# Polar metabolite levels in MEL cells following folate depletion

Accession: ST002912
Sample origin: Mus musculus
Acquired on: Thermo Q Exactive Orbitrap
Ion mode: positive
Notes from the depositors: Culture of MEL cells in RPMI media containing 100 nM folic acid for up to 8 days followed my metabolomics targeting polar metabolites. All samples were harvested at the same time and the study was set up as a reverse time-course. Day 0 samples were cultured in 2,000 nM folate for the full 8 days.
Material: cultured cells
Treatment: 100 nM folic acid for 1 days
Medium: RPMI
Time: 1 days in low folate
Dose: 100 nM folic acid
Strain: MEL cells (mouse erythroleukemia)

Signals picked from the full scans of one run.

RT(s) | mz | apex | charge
451 | 217.118 | 5.6e5 | -
451 | 116.062 | 4.7e5 | -
451 | 116.029 | 4.5e5 | -
451 | 116.054 | 4.2e5 | -
451 | 160.035 | 4.1e5 | -
451 | 116.060 | 3.7e5 | -
451 | 116.087 | 3.6e5 | -
451 | 119.078 | 2.5e5 | -
451 | 347.156 | 2.0e5 | -
451 | 297.058 | 1.6e5 | -
451 | 313.175 | 1.5e5 | -
451 | 498.282 | 1.4e5 | -
451 | 409.270 | 1.3e5 | -
451 | 356.123 | 1.2e5 | -
451 | 257.124 | 1.2e5 | -
451 | 309.148 | 1.1e5 | -
451 | 343.186 | 1.1e5 | -
451 | 333.334 | 1.1e5 | -
451 | 382.080 | 1.0e5 | -
451 | 254.175 | 9.6e4 | -
451 | 428.207 | 9.1e4 | -
451 | 355.117 | 9.0e4 | -
453 | 189.123 | 5.8e5 | -
453 | 453.405 | 2.1e5 | 1
453 | 124.087 | 1.7e5 | -
453 | 385.219 | 1.5e5 | -
453 | 358.980 | 1.5e5 | -
453 | 158.092 | 1.5e5 | -
453 | 96.081 | 1.2e5 | -
453 | 455.170 | 9.0e4 | -
453 | 260.053 | 8.7e4 | -
453 | 394.164 | 8.2e4 | -
453 | 286.176 | 8.0e4 | -
453 | 343.174 | 7.2e4 | -
453 | 380.337 | 7.1e4 | -
453 | 421.335 | 7.0e4 | -
456 | 307.113 | 4.0e5 | -
456 | 239.148 | 2.1e5 | -
456 | 212.212 | 1.9e5 | -
456 | 232.093 | 1.8e5 | -
456 | 183.149 | 1.7e5 | -
456 | 298.097 | 1.4e5 | -
456 | 185.184 | 1.4e5 | -
456 | 143.081 | 1.3e5 | -
456 | 227.175 | 1.1e5 | -
456 | 255.008 | 1.0e5 | -
456 | 256.175 | 9.8e4 | -
456 | 329.005 | 9.8e4 | -
456 | 304.150 | 9.3e4 | -
456 | 338.164 | 8.2e4 | -
456 | 352.321 | 7.6e4 | -
456 | 330.191 | 7.1e4 | -
456 | 272.138 | 6.8e4 | -
456 | 281.134 | 6.5e4 | -
456 | 258.169 | 6.4e4 | -
456 | 381.154 | 6.4e4 | -
456 | 432.281 | 6.1e4 | -
456 | 476.306 | 6.1e4 | -
456 | 254.075 | 6.0e4 | -
456 | 277.150 | 5.6e4 | -
456 | 400.305 | 5.3e4 | -
456 | 378.115 | 5.3e4 | -
458 | 313.143 | 1.1e5 | -
458 | 187.108 | 1.1e5 | -
458 | 448.363 | 9.1e4 | -
458 | 261.055 | 8.1e4 | -
458 | 103.956 | 7.1e4 | -
458 | 358.295 | 6.8e4 | -
458 | 295.154 | 6.3e4 | -
458 | 340.248 | 6.0e4 | -
458 | 266.091 | 5.5e4 | -
458 | 378.357 | 5.5e4 | -
460 | 147.044 | 4.1e5 | -
460 | 343.234 | 4.1e5 | 1
460 | 422.159 | 3.8e5 | -
460 | 377.112 | 3.0e5 | -
460 | 404.148 | 3.0e5 | 1
460 | 130.068 | 2.7e5 | -
460 | 156.074 | 2.2e5 | -
460 | 142.096 | 1.4e5 | -
460 | 226.045 | 1.3e5 | -
460 | 204.063 | 1.3e5 | -
460 | 333.168 | 1.2e5 | -
460 | 183.078 | 1.2e5 | -
460 | 194.113 | 1.1e5 | -
460 | 211.200 | 9.2e4 | -
460 | 205.118 | 8.7e4 | -
460 | 432.238 | 8.4e4 | -
460 | 259.238 | 8.2e4 | -
460 | 83.060 | 7.7e4 | -
460 | 203.223 | 6.8e4 | -
460 | 251.981 | 6.2e4 | -
460 | 262.144 | 5.8e4 | -
460 | 328.223 | 5.4e4 | -
461 | 444.141 | 8.0e4 | -
463 | 123.044 | 7.5e5 | -
463 | 229.154 | 3.6e5 | -
463 | 119.049 | 3.2e5 | -
463 | 263.076 | 2.9e5 | -
463 | 200.164 | 2.0e5 | -
463 | 127.076 | 1.6e5 | -
463 | 173.081 | 1.5e5 | -
463 | 250.051 | 1.4e5 | -
463 | 460.269 | 1.1e5 | 1
463 | 170.093 | 1.1e5 | -
463 | 444.308 | 9.9e4 | -
463 | 144.096 | 9.9e4 | -
463 | 188.092 | 8.6e4 | -
463 | 311.149 | 7.8e4 | -
463 | 117.139 | 7.3e4 | -
463 | 360.977 | 7.1e4 | -
463 | 290.269 | 6.9e4 | -
463 | 473.102 | 5.7e4 | -
463 | 258.170 | 5.4e4 | -
465 | 267.155 | 4.8e5 | -
465 | 199.180 | 2.1e5 | -
465 | 140.126 | 1.3e5 | -
465 | 144.138 | 1.2e5 | -
465 | 288.203 | 1.0e5 | -
465 | 170.081 | 9.5e4 | -
465 | 234.097 | 9.2e4 | -
465 | 193.002 | 9.2e4 | -
465 | 423.162 | 8.9e4 | -
465 | 212.164 | 8.0e4 | -
465 | 356.243 | 7.7e4 | -
465 | 112.095 | 7.6e4 | -
465 | 160.097 | 7.2e4 | -
465 | 162.998 | 7.0e4 | -
465 | 142.086 | 6.9e4 | -
465 | 269.211 | 6.8e4 | -
465 | 471.105 | 6.2e4 | -
465 | 371.128 | 6.1e4 | -
465 | 163.133 | 5.8e4 | -
465 | 157.097 | 5.3e4 | -
467 | 146.980 | 3.6e5 | -
467 | 364.117 | 3.2e5 | 1
467 | 226.180 | 2.4e5 | -
467 | 214.180 | 2.3e5 | -
467 | 244.190 | 2.2e5 | -
467 | 124.087 | 2.2e5 | -
467 | 415.042 | 1.9e5 | -
467 | 146.081 | 1.7e5 | -
467 | 156.150 | 1.6e5 | -
467 | 168.138 | 1.6e5 | -
467 | 229.199 | 1.5e5 | -
467 | 308.134 | 1.2e5 | -
467 | 331.161 | 1.1e5 | -
467 | 189.087 | 1.0e5 | -
467 | 153.051 | 9.8e4 | -
467 | 174.998 | 9.4e4 | -
467 | 82.014 | 9.3e4 | -
467 | 205.090 | 8.3e4 | -
467 | 260.197 | 7.4e4 | -
467 | 245.222 | 7.1e4 | -
467 | 437.345 | 6.8e4 | -
467 | 100.112 | 6.5e4 | -
467 | 457.191 | 5.8e4 | -
467 | 242.077 | 5.4e4 | -
467 | 285.181 | 5.3e4 | -
470 | 130.159 | 7.5e5 | -
470 | 186.076 | 2.8e5 | -
470 | 97.991 | 2.3e5 | -
470 | 708.512 | 1.6e5 | 1
470 | 148.097 | 1.3e5 | -
470 | 138.055 | 1.2e5 | -
470 | 150.112 | 1.0e5 | -
470 | 126.055 | 8.7e4 | -
470 | 246.133 | 8.1e4 | -
470 | 576.410 | 7.8e4 | -
470 | 133.134 | 7.5e4 | -
470 | 178.986 | 6.3e4 | -
470 | 98.096 | 6.3e4 | -
470 | 620.435 | 6.0e4 | -
470 | 396.394 | 5.6e4 | -
472 | 276.196 | 5.1e5 | -
472 | 273.253 | 3.4e5 | 1
472 | 235.128 | 2.2e5 | -
472 | 369.213 | 1.5e5 | -
472 | 217.154 | 1.1e5 | -
472 | 186.149 | 1.0e5 | -
472 | 162.105 | 7.1e4 | -
472 | 125.107 | 6.7e4 | -
472 | 432.387 | 6.7e4 | -
472 | 152.057 | 6.1e4 | -
472 | 302.232 | 6.0e4 | -
472 | 168.065 | 5.8e4 | -
472 | 144.029 | 5.6e4 | -
472 | 166.097 | 5.4e4 | -
472 | 294.122 | 5.3e4 | -
473 | 435.208 | 5.9e4 | -
474 | 143.040 | 8.1e4 | -
474 | 189.179 | 6.3e4 | -
474 | 207.124 | 5.9e4 | -
474 | 203.183 | 5.5e4 | -
475 | 417.209 | 1.4e5 | 1
476 | 224.059 | 2.7e5 | -
476 | 832.110 | 1.3e5 | -
476 | 261.144 | 1.0e5 | -
476 | 416.554 | 9.9e4 | 2
476 | 162.106 | 6.9e4 | -
